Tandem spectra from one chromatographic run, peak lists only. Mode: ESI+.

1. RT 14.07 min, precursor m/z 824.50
(809.416, 1000)
(120.080, 807)
(159.091, 676)
(803.300, 640)
(129.102, 636)
(526.232, 610)
(807.401, 544)
(813.420, 518)
(86.095, 516)
(709.379, 485)
(820.434, 460)
(816.041, 418)
(804.435, 408)
(816.472, 402)
(812.490, 400)
(819.350, 393)
(783.914, 392)
(70.064, 391)
(805.250, 389)
(810.424, 380)
(806.666, 380)
(815.463, 362)
(804.048, 349)
(801.365, 341)
(808.406, 340)
(808.991, 330)
(805.374, 330)
(817.432, 323)
(488.281, 318)

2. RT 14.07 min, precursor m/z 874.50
(488.275, 1000)
(414.300, 861)
(432.310, 686)
(854.430, 648)
(865.474, 537)
(450.318, 498)
(159.092, 485)
(129.103, 445)
(855.515, 442)
(447.251, 429)
(120.082, 396)
(856.447, 355)
(853.003, 347)
(472.305, 338)
(489.283, 334)
(762.904, 322)
(859.348, 321)
(868.429, 303)
(872.447, 297)
(86.097, 285)
(869.406, 283)
(871.073, 282)
(763.397, 277)
(869.169, 276)
(855.278, 273)
(855.701, 268)

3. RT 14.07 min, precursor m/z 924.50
(488.279, 1000)
(909.436, 670)
(489.275, 485)
(908.052, 369)
(912.489, 344)
(472.310, 335)
(900.640, 316)
(910.732, 296)
(922.609, 293)
(914.588, 269)
(120.080, 251)
(901.654, 238)
(912.190, 235)
(915.667, 222)
(451.326, 211)
(906.638, 208)
(905.499, 203)
(913.293, 201)
(910.828, 201)
(913.998, 200)
(917.491, 196)
(414.299, 194)
(433.316, 192)
(916.347, 192)
(913.450, 192)
(910.237, 192)
(921.650, 188)
(909.925, 187)
(907.824, 187)
(526.240, 185)
(912.750, 182)

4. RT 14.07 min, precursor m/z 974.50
(972.001, 1000)
(970.541, 849)
(969.093, 720)
(972.477, 639)
(970.183, 629)
(488.285, 623)
(972.146, 620)
(970.733, 609)
(972.325, 589)
(657.232, 588)
(120.080, 581)
(971.522, 560)
(953.115, 522)
(366.139, 516)
(526.236, 515)
(963.005, 477)
(972.750, 470)
(965.992, 468)
(968.787, 457)
(416.217, 451)
(971.858, 450)
(969.222, 449)
(971.758, 439)
(958.348, 417)
(953.337, 415)
(288.155, 414)
(941.810, 409)
(964.495, 397)
(204.087, 397)

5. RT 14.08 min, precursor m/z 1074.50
(633.258, 1000)
(657.232, 735)
(1057.640, 688)
(1071.452, 629)
(488.269, 628)
(1065.694, 617)
(1039.729, 610)
(1064.430, 603)
(1066.878, 594)
(366.139, 582)
(1054.056, 547)
(1067.065, 539)
(1051.304, 538)
(1052.745, 503)
(416.209, 500)
(1053.868, 493)
(1062.696, 475)
(1066.365, 464)
(1053.536, 462)
(1069.506, 454)
(1059.696, 442)
(1063.190, 442)
(1063.442, 442)

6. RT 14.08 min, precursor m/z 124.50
(118.086, 1000)
(58.065, 600)
(59.049, 587)
(59.073, 284)
(121.032, 274)
(120.082, 211)
(73.064, 209)
(107.072, 183)
(100.075, 171)
(65.039, 170)
(91.056, 170)
(108.078, 123)
(72.082, 118)
(93.068, 108)
(55.055, 107)
(122.099, 87)
(77.038, 87)
(117.062, 86)
(84.086, 84)
(109.009, 82)
(79.055, 82)
(70.064, 77)
(69.032, 76)
(93.034, 76)
(82.064, 72)
(56.048, 70)
(51.025, 66)
(102.048, 66)
(99.046, 65)
(115.076, 64)
(57.935, 61)
(53.004, 57)
(109.090, 55)
(66.033, 53)
(92.046, 50)
(89.060, 49)

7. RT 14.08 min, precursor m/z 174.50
(158.155, 1000)
(149.025, 272)
(135.045, 214)
(117.074, 173)
(158.099, 147)
(170.100, 140)
(172.104, 127)
(163.122, 124)
(143.077, 107)
(159.158, 105)
(105.072, 100)
(156.080, 100)
(112.896, 96)
(162.117, 93)
(162.050, 93)
(167.106, 90)
(73.066, 89)
(57.070, 84)
(107.054, 83)
(133.068, 80)
(91.055, 80)
(107.080, 79)
(145.091, 75)
(116.069, 74)
(67.056, 74)
(169.114, 72)
(77.039, 70)
(121.029, 69)
(115.054, 67)
(81.070, 66)
(141.090, 65)
(153.063, 65)
(136.077, 64)
(106.068, 64)
(134.068, 64)
(129.067, 63)

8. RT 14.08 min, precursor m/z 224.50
(205.158, 1000)
(149.022, 972)
(141.000, 604)
(95.085, 466)
(158.028, 441)
(214.090, 431)
(175.147, 363)
(165.056, 362)
(193.156, 353)
(159.066, 341)
(77.039, 336)
(219.052, 292)
(81.070, 246)
(220.181, 245)
(217.107, 237)
(209.111, 233)
(219.173, 232)
(133.100, 228)
(73.065, 222)
(207.152, 219)
(203.145, 219)
(83.085, 212)
(55.054, 208)
(100.114, 205)
(173.082, 202)
(181.087, 201)
(93.071, 199)
(69.070, 198)
(211.167, 193)
(91.056, 185)
(123.116, 184)
(163.106, 180)
(89.058, 177)
(109.101, 172)
(179.090, 172)
(129.065, 169)

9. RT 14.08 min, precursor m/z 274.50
(149.023, 1000)
(237.148, 148)
(209.118, 118)
(254.213, 101)
(150.027, 93)
(256.266, 87)
(195.102, 86)
(135.080, 82)
(201.048, 74)
(181.087, 74)
(205.089, 68)
(256.304, 66)
(270.280, 59)
(255.161, 54)
(133.094, 50)
(208.205, 50)
(57.069, 47)
(121.027, 44)
(266.155, 44)
(177.090, 41)
(88.074, 39)
(269.140, 38)
(251.132, 38)
(236.205, 34)
(95.084, 34)
(238.155, 32)
(131.087, 31)
(135.114, 31)
(271.278, 31)
(263.159, 30)

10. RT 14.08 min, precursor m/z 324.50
(162.054, 1000)
(85.028, 221)
(277.216, 217)
(283.190, 158)
(295.228, 143)
(185.081, 128)
(129.016, 115)
(309.216, 107)
(288.125, 90)
(163.057, 88)
(305.156, 78)
(310.181, 72)
(163.147, 72)
(307.088, 72)
(315.139, 71)
(134.060, 70)
(321.146, 69)
(131.082, 67)
(318.282, 67)
(311.219, 66)
(320.216, 65)
(121.100, 62)
(293.209, 61)
(313.234, 58)
(228.099, 55)
(275.203, 55)
(151.107, 49)
(159.112, 48)
(321.224, 48)
(199.166, 46)
(259.164, 45)
(301.148, 44)
(269.128, 42)
(112.896, 39)
(227.116, 39)
(259.198, 38)

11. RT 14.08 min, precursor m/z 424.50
(414.298, 1000)
(415.303, 453)
(339.268, 283)
(355.262, 228)
(321.258, 170)
(373.271, 133)
(201.164, 115)
(416.304, 103)
(215.179, 94)
(340.272, 88)
(158.081, 82)
(175.147, 77)
(356.265, 67)
(161.132, 58)
(322.259, 54)
(147.117, 50)
(374.276, 47)
(149.132, 45)
(135.116, 44)
(238.143, 43)
(189.164, 43)
(159.119, 37)
(177.127, 35)
(213.164, 34)
(229.158, 33)
(211.149, 33)
(133.102, 33)
(185.130, 32)
(297.254, 31)
(227.177, 30)

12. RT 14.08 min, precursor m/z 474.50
(414.300, 1000)
(472.303, 687)
(415.305, 476)
(432.312, 403)
(450.322, 256)
(433.315, 194)
(339.268, 167)
(451.324, 117)
(321.258, 98)
(416.308, 84)
(340.270, 65)
(201.165, 57)
(158.082, 43)
(434.316, 40)
(215.179, 38)
(322.259, 34)
(341.017, 34)
(161.131, 34)
(464.283, 33)

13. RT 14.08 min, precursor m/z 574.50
(483.119, 1000)
(526.230, 523)
(464.280, 436)
(510.259, 400)
(559.311, 391)
(557.309, 357)
(484.121, 338)
(565.309, 290)
(522.139, 279)
(569.252, 263)
(494.335, 249)
(561.316, 233)
(463.211, 211)
(555.287, 204)
(560.326, 200)
(567.285, 196)
(527.225, 189)
(568.172, 178)
(569.307, 174)
(564.217, 172)
(485.125, 169)
(561.108, 167)
(568.242, 150)
(299.141, 150)
(562.307, 149)
(503.288, 149)
(562.204, 145)
(465.285, 144)
(554.320, 143)
(567.239, 141)
(561.241, 140)

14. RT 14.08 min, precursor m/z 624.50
(299.140, 1000)
(610.185, 474)
(601.256, 326)
(300.142, 310)
(355.072, 303)
(611.183, 303)
(429.163, 237)
(602.384, 214)
(427.155, 201)
(526.236, 195)
(301.121, 177)
(327.135, 173)
(612.187, 162)
(617.284, 156)
(613.303, 155)
(577.372, 150)
(609.330, 144)
(413.301, 141)
(401.343, 127)
(356.073, 123)
(383.334, 116)
(602.270, 114)
(604.357, 114)
(415.320, 112)
(610.313, 112)
(602.168, 105)
(528.237, 103)
(607.331, 99)
(315.135, 97)
(605.275, 97)
(621.305, 96)
(221.088, 96)
(510.271, 95)
(255.116, 94)
(430.173, 94)
(615.280, 89)

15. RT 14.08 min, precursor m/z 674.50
(671.213, 1000)
(651.350, 536)
(672.217, 515)
(529.208, 348)
(526.230, 325)
(665.254, 309)
(653.328, 302)
(467.113, 243)
(652.358, 233)
(647.245, 158)
(654.330, 149)
(333.107, 146)
(663.281, 143)
(445.193, 139)
(315.131, 132)
(629.225, 128)
(528.217, 126)
(466.120, 119)
(657.236, 117)
(587.203, 116)
(483.152, 112)
(530.212, 111)
(315.097, 107)
(451.150, 97)
(661.343, 95)
(662.153, 93)
(547.231, 91)
(465.119, 91)
(666.246, 89)
(527.243, 88)
(666.350, 83)
(655.227, 83)
(430.091, 78)
(664.266, 76)
(511.195, 75)
(658.112, 74)

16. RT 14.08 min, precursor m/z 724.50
(703.203, 1000)
(499.113, 613)
(704.205, 432)
(526.238, 156)
(705.202, 156)
(500.108, 156)
(707.370, 114)
(709.354, 109)
(721.330, 102)
(717.237, 102)
(683.218, 91)
(705.352, 90)
(481.092, 83)
(701.197, 82)
(716.240, 80)
(719.237, 80)
(510.260, 78)
(684.217, 78)
(685.186, 77)
(472.307, 76)
(584.188, 72)
(718.209, 72)
(501.107, 71)
(720.381, 68)
(527.240, 67)
(670.212, 67)
(713.358, 59)
(699.219, 58)
(705.267, 57)
(706.335, 57)
(701.248, 57)
(703.386, 55)
(702.163, 55)
(707.275, 55)
(721.394, 53)
(706.201, 53)

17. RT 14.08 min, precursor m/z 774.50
(772.447, 1000)
(561.369, 926)
(488.276, 663)
(765.372, 652)
(385.345, 454)
(526.237, 416)
(472.300, 404)
(562.377, 398)
(759.353, 376)
(159.089, 358)
(120.080, 322)
(771.465, 308)
(763.410, 293)
(760.234, 258)
(767.360, 254)
(766.365, 247)
(86.096, 223)
(129.102, 214)
(763.911, 214)
(770.332, 214)
(758.213, 214)
(527.229, 211)
(760.372, 206)
(769.404, 202)
(759.218, 195)
(505.137, 189)
(689.293, 184)
(489.277, 183)
(772.901, 182)
(762.882, 182)
(628.310, 176)
(757.419, 175)
(386.353, 171)
(761.413, 167)
(343.121, 165)
(752.340, 161)

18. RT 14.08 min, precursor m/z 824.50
(809.411, 1000)
(488.269, 992)
(526.231, 766)
(817.582, 676)
(120.080, 586)
(159.090, 555)
(805.572, 516)
(810.429, 492)
(129.103, 477)
(763.400, 469)
(807.426, 456)
(812.448, 431)
(772.936, 361)
(819.425, 355)
(803.281, 351)
(821.994, 347)
(86.094, 344)
(804.226, 317)
(432.302, 315)
(807.106, 310)
(806.676, 309)
(801.343, 308)
(801.935, 307)
(818.590, 304)
(813.571, 302)
(810.732, 301)
(798.431, 300)
(472.294, 296)
(820.512, 295)
(818.477, 295)
(805.436, 292)
(528.232, 292)
(807.812, 292)
(801.431, 291)
(489.281, 288)

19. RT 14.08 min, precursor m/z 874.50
(414.300, 1000)
(432.310, 899)
(450.321, 691)
(488.278, 481)
(415.303, 273)
(433.318, 258)
(472.303, 242)
(489.281, 233)
(855.534, 210)
(451.324, 186)
(447.249, 183)
(853.408, 131)
(854.322, 110)
(856.527, 105)
(526.239, 99)
(120.080, 98)
(854.449, 98)
(159.091, 93)
(473.309, 81)
(490.280, 77)
(129.102, 70)
(855.419, 65)
(872.460, 61)
(852.423, 60)
(858.616, 59)
(859.331, 58)
(865.639, 55)
(853.831, 55)
(86.097, 54)
(859.503, 54)
(857.549, 54)
(867.391, 53)
(858.515, 51)

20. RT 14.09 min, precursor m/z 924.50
(488.275, 1000)
(489.281, 348)
(472.303, 342)
(900.639, 283)
(921.616, 203)
(414.300, 178)
(450.321, 177)
(490.279, 143)
(901.642, 140)
(433.313, 132)
(415.305, 127)
(432.311, 126)
(473.306, 116)
(899.637, 116)
(922.608, 114)
(451.325, 97)
(909.458, 50)
(526.232, 49)
(908.166, 47)
(491.282, 34)
(434.317, 32)
(911.913, 32)
(120.080, 32)

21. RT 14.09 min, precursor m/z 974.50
(526.230, 1000)
(959.565, 462)
(510.257, 418)
(971.982, 395)
(527.232, 389)
(970.568, 346)
(488.273, 335)
(960.561, 332)
(961.604, 306)
(969.072, 265)
(971.421, 243)
(970.729, 235)
(953.015, 218)
(966.494, 216)
(528.235, 213)
(971.786, 201)
(414.304, 193)
(970.925, 189)
(416.213, 188)
(489.277, 183)
(970.446, 178)
(963.542, 177)
(366.139, 175)
(969.526, 174)
(511.254, 169)
(932.284, 167)
(968.552, 166)
(967.186, 166)
(938.707, 161)
(657.242, 159)
(970.016, 159)
(962.579, 158)
(120.079, 156)
(970.094, 155)
(965.859, 155)
(972.070, 152)

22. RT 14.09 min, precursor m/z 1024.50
(1013.494, 1000)
(1006.695, 764)
(1005.260, 650)
(1014.489, 628)
(1006.537, 450)
(488.270, 442)
(1007.408, 433)
(1008.148, 371)
(1005.399, 370)
(1008.349, 348)
(366.137, 340)
(1009.131, 336)
(1017.996, 326)
(1006.905, 325)
(657.232, 320)
(1004.002, 308)
(526.231, 304)
(1011.693, 291)
(1012.642, 274)
(1006.330, 273)
(1005.582, 268)
(1006.180, 268)
(1020.713, 264)
(1021.019, 264)
(416.211, 263)
(1009.773, 263)
(1011.042, 256)
(1004.889, 251)
(1008.026, 251)
(1008.612, 251)
(993.185, 242)
(1018.462, 240)
(1014.227, 235)
(1010.905, 234)
(1003.631, 233)

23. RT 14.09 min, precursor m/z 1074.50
(633.253, 1000)
(488.272, 594)
(1071.453, 539)
(1066.511, 459)
(1055.525, 451)
(416.211, 436)
(526.236, 435)
(657.229, 433)
(1069.509, 420)
(366.137, 411)
(634.257, 385)
(1057.513, 329)
(1068.571, 310)
(1070.251, 305)
(1071.990, 304)
(1060.599, 295)
(1050.299, 290)
(1070.561, 285)
(1067.444, 272)

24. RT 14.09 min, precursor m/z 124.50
(118.087, 1000)
(58.065, 705)
(59.049, 323)
(65.040, 289)
(72.082, 252)
(121.028, 221)
(77.040, 183)
(79.051, 170)
(93.060, 168)
(55.053, 156)
(121.085, 152)
(92.053, 142)
(59.072, 141)
(108.082, 136)
(73.066, 119)
(56.052, 111)
(91.056, 109)
(109.009, 109)
(106.064, 89)
(70.067, 88)
(58.030, 82)
(103.059, 79)
(61.035, 75)
(102.092, 70)
(51.022, 68)
(69.066, 65)
(80.050, 62)
(116.062, 56)
(109.092, 54)
(78.042, 54)
(89.061, 49)
(84.962, 40)
(119.083, 38)
(110.102, 36)
(64.928, 35)
(101.069, 35)

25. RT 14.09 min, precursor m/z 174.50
(158.154, 1000)
(149.025, 338)
(159.162, 193)
(158.098, 192)
(163.041, 183)
(162.110, 178)
(151.114, 142)
(171.149, 122)
(156.081, 120)
(135.047, 116)
(91.056, 116)
(158.079, 115)
(170.100, 110)
(95.084, 109)
(102.091, 107)
(152.141, 107)
(107.049, 106)
(149.118, 106)
(167.073, 104)
(133.067, 100)
(92.056, 92)
(93.068, 87)
(105.069, 86)
(159.070, 85)
(163.125, 83)
(119.086, 78)
(120.078, 78)
(89.060, 73)
(123.116, 72)
(157.089, 70)
(77.039, 68)
(133.091, 68)
(79.053, 66)
(121.031, 65)
(172.171, 65)
(117.068, 64)

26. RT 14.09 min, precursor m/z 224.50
(205.159, 1000)
(149.023, 741)
(175.149, 390)
(214.091, 322)
(220.182, 321)
(77.038, 304)
(158.027, 295)
(141.003, 287)
(95.087, 284)
(133.101, 271)
(129.068, 266)
(206.163, 245)
(159.065, 241)
(181.087, 224)
(217.110, 219)
(55.053, 219)
(91.054, 216)
(109.103, 204)
(119.084, 190)
(207.163, 189)
(93.072, 168)
(67.054, 165)
(212.156, 164)
(163.075, 162)
(73.067, 159)
(193.159, 158)
(222.111, 153)
(165.054, 150)
(211.163, 149)
(81.069, 144)
(177.128, 142)
(160.074, 134)
(195.102, 134)
(177.054, 132)
(61.040, 128)
(155.071, 128)

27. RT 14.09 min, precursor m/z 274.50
(149.023, 1000)
(150.025, 123)
(209.117, 116)
(205.087, 80)
(237.148, 80)
(201.044, 74)
(135.079, 74)
(256.264, 68)
(254.210, 65)
(269.141, 42)
(195.103, 41)
(121.026, 37)
(271.185, 35)
(57.069, 34)
(256.300, 33)
(177.091, 33)
(257.266, 31)

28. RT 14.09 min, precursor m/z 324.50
(162.053, 1000)
(85.028, 304)
(277.213, 287)
(283.191, 213)
(185.079, 149)
(163.056, 131)
(240.234, 121)
(295.223, 117)
(129.016, 111)
(291.200, 96)
(133.098, 89)
(121.101, 89)
(321.258, 78)
(320.290, 76)
(265.182, 76)
(199.163, 75)
(163.145, 75)
(309.200, 71)
(179.110, 67)
(310.172, 66)
(305.159, 66)
(83.086, 64)
(134.062, 61)
(311.180, 60)
(314.342, 58)
(315.134, 58)
(315.199, 58)
(288.125, 58)
(318.276, 56)
(306.144, 55)
(157.070, 55)
(197.129, 54)
(289.215, 54)
(214.137, 53)
(171.108, 53)
(296.230, 52)

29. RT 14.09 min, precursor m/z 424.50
(414.298, 1000)
(415.304, 481)
(339.269, 384)
(355.263, 278)
(321.258, 246)
(201.163, 151)
(373.274, 147)
(215.179, 128)
(340.272, 119)
(175.147, 87)
(158.081, 87)
(356.266, 86)
(161.132, 78)
(416.308, 71)
(322.262, 71)
(147.116, 56)
(213.163, 54)
(149.132, 53)
(189.163, 52)
(252.158, 50)
(159.116, 47)
(135.117, 47)
(177.126, 47)
(76.039, 46)
(238.144, 45)
(227.178, 45)
(211.147, 45)
(199.148, 43)
(133.100, 43)
(185.130, 43)
(239.179, 39)
(145.100, 38)
(374.275, 38)
(121.100, 38)
(187.148, 38)
(212.127, 34)

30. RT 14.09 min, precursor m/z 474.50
(414.298, 1000)
(415.303, 618)
(472.302, 424)
(432.309, 374)
(450.319, 231)
(433.314, 218)
(339.267, 204)
(416.307, 135)
(321.256, 124)
(451.323, 121)
(340.270, 81)
(201.163, 78)
(215.178, 60)
(158.080, 55)
(434.316, 52)
(322.259, 45)
(175.146, 44)
(161.131, 32)
(238.142, 30)

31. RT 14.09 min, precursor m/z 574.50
(483.117, 1000)
(526.232, 517)
(561.314, 399)
(510.259, 363)
(464.277, 359)
(568.200, 309)
(484.119, 304)
(557.305, 271)
(522.140, 235)
(570.204, 220)
(559.358, 214)
(569.269, 209)
(401.340, 199)
(299.139, 193)
(563.311, 176)
(485.128, 170)
(511.263, 160)
(527.249, 160)
(565.304, 154)
(554.295, 153)
(569.190, 148)
(571.273, 144)
(553.288, 135)
(559.304, 132)
(555.260, 132)
(402.346, 130)
(462.208, 130)
(562.316, 129)
(562.254, 129)
(512.248, 126)

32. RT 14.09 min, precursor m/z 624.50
(299.138, 1000)
(610.188, 584)
(526.233, 411)
(355.071, 390)
(601.264, 387)
(611.184, 355)
(602.387, 294)
(401.340, 271)
(427.149, 256)
(429.161, 248)
(300.142, 245)
(602.265, 228)
(612.190, 211)
(609.317, 200)
(603.361, 193)
(383.331, 178)
(301.133, 177)
(356.072, 170)
(221.085, 145)
(613.387, 143)
(527.238, 135)
(613.179, 127)
(327.133, 127)
(610.312, 120)
(595.380, 120)
(415.318, 120)
(413.311, 117)
(510.252, 116)
(528.233, 116)
(577.376, 113)
(607.231, 113)
(419.347, 107)
(515.217, 104)
(614.402, 103)
(357.069, 103)
(315.128, 102)

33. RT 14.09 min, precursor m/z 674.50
(671.210, 1000)
(651.348, 729)
(526.230, 521)
(529.210, 482)
(653.336, 472)
(672.209, 469)
(665.246, 344)
(663.275, 252)
(483.143, 246)
(652.354, 240)
(527.238, 232)
(655.248, 229)
(467.116, 209)
(511.200, 205)
(315.099, 196)
(333.109, 173)
(528.233, 172)
(657.248, 168)
(587.209, 164)
(315.131, 164)
(629.222, 148)
(647.229, 145)
(445.190, 141)
(658.125, 141)
(472.299, 141)
(654.351, 130)
(225.194, 129)
(656.373, 129)
(666.234, 128)
(659.339, 119)
(373.079, 119)
(446.199, 116)
(664.295, 114)
(652.244, 112)
(669.301, 111)
(648.250, 110)

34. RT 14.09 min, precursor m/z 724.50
(703.199, 1000)
(499.113, 731)
(704.196, 286)
(500.112, 222)
(705.203, 202)
(718.203, 184)
(701.245, 177)
(526.234, 166)
(710.349, 138)
(703.345, 132)
(721.355, 120)
(711.432, 114)
(481.101, 112)
(709.346, 111)
(488.282, 109)
(702.233, 98)
(472.304, 95)
(714.455, 92)
(719.194, 90)
(705.329, 84)
(706.198, 84)
(510.261, 80)
(716.104, 77)
(717.193, 77)
(719.272, 74)
(718.094, 74)
(722.312, 72)
(712.515, 67)
(586.174, 65)
(712.353, 64)
(719.411, 62)
(501.121, 60)
(701.406, 59)
(707.371, 57)
(704.271, 54)
(707.250, 54)

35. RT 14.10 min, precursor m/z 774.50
(772.446, 1000)
(488.279, 618)
(561.379, 512)
(472.304, 493)
(765.361, 364)
(385.346, 281)
(526.237, 255)
(758.222, 243)
(751.396, 243)
(489.282, 229)
(761.377, 204)
(759.235, 194)
(755.390, 193)
(527.240, 188)
(768.405, 184)
(562.385, 176)
(763.393, 169)
(753.424, 167)
(740.275, 160)
(159.093, 150)
(490.278, 147)
(327.144, 147)
(751.555, 146)
(120.080, 144)
(768.530, 143)
(751.026, 142)
(759.311, 133)
(429.085, 130)
(771.414, 128)
(766.360, 128)
(129.101, 124)
(767.374, 122)
(760.362, 122)
(750.450, 122)
(737.472, 120)

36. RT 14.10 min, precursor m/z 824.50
(488.272, 1000)
(809.406, 710)
(489.277, 560)
(817.597, 556)
(526.237, 520)
(120.081, 403)
(159.090, 398)
(821.432, 366)
(805.491, 363)
(472.304, 344)
(820.277, 339)
(810.388, 320)
(818.569, 296)
(432.308, 293)
(386.099, 277)
(804.463, 275)
(414.301, 274)
(811.116, 270)
(129.102, 265)
(803.969, 249)
(815.436, 245)
(86.097, 242)
(809.981, 237)
(811.419, 237)
(70.066, 235)
(809.634, 231)
(803.688, 225)
(808.439, 225)
(792.069, 222)
(762.897, 218)
(821.936, 214)
(812.407, 213)
(820.441, 208)
(807.559, 207)
(783.915, 203)

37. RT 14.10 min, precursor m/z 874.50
(432.310, 1000)
(414.299, 877)
(450.320, 869)
(488.277, 567)
(433.315, 298)
(415.305, 270)
(451.325, 233)
(489.280, 208)
(472.302, 187)
(447.250, 80)
(858.622, 76)
(490.277, 75)
(855.542, 66)
(339.267, 64)
(473.306, 54)
(856.533, 42)
(467.347, 40)
(526.237, 38)
(859.467, 33)
(859.610, 32)
(120.080, 32)

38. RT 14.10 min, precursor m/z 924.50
(488.274, 1000)
(489.280, 429)
(472.301, 376)
(900.637, 323)
(921.613, 212)
(450.320, 200)
(433.314, 196)
(415.301, 184)
(451.322, 168)
(901.638, 168)
(490.276, 162)
(414.298, 156)
(432.309, 150)
(473.305, 129)
(922.615, 124)
(899.637, 115)
(902.640, 55)
(434.314, 44)
(452.323, 44)
(491.276, 43)
(416.305, 33)

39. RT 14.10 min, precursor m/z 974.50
(526.231, 1000)
(510.254, 439)
(959.566, 369)
(960.564, 311)
(527.230, 286)
(528.226, 226)
(961.582, 172)
(488.276, 160)
(972.054, 143)
(511.258, 138)
(970.485, 103)
(971.605, 86)
(967.542, 77)
(512.256, 77)
(529.236, 73)
(951.376, 73)
(969.473, 69)
(366.142, 66)
(972.692, 66)
(970.693, 65)
(942.827, 65)
(968.864, 61)
(962.099, 60)
(416.215, 60)
(971.110, 58)
(969.234, 57)
(938.503, 56)
(964.538, 56)
(120.079, 53)
(963.586, 53)
(970.825, 52)
(966.370, 52)
(967.187, 52)
(962.600, 52)

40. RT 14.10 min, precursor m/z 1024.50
(1013.506, 1000)
(1014.502, 575)
(1015.509, 446)
(1010.454, 374)
(1005.323, 325)
(1016.509, 300)
(488.277, 289)
(1006.548, 239)
(1008.486, 238)
(526.238, 226)
(1009.502, 184)
(1017.505, 177)
(1020.258, 175)
(657.229, 173)
(997.508, 168)
(1003.900, 166)
(1005.186, 161)
(1018.535, 156)
(1007.515, 153)
(366.142, 152)
(414.298, 150)
(1000.547, 150)
(1008.238, 148)
(1021.228, 146)
(1010.939, 143)
(975.532, 140)
(1018.299, 138)
(1012.348, 135)
(1011.138, 132)
(1001.506, 132)
(1007.060, 129)
(1006.910, 127)
(416.214, 125)
(1007.626, 114)
(1003.720, 114)
(996.087, 110)

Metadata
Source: Homo sapiens
Instrument: TripleTOF 5600+
Study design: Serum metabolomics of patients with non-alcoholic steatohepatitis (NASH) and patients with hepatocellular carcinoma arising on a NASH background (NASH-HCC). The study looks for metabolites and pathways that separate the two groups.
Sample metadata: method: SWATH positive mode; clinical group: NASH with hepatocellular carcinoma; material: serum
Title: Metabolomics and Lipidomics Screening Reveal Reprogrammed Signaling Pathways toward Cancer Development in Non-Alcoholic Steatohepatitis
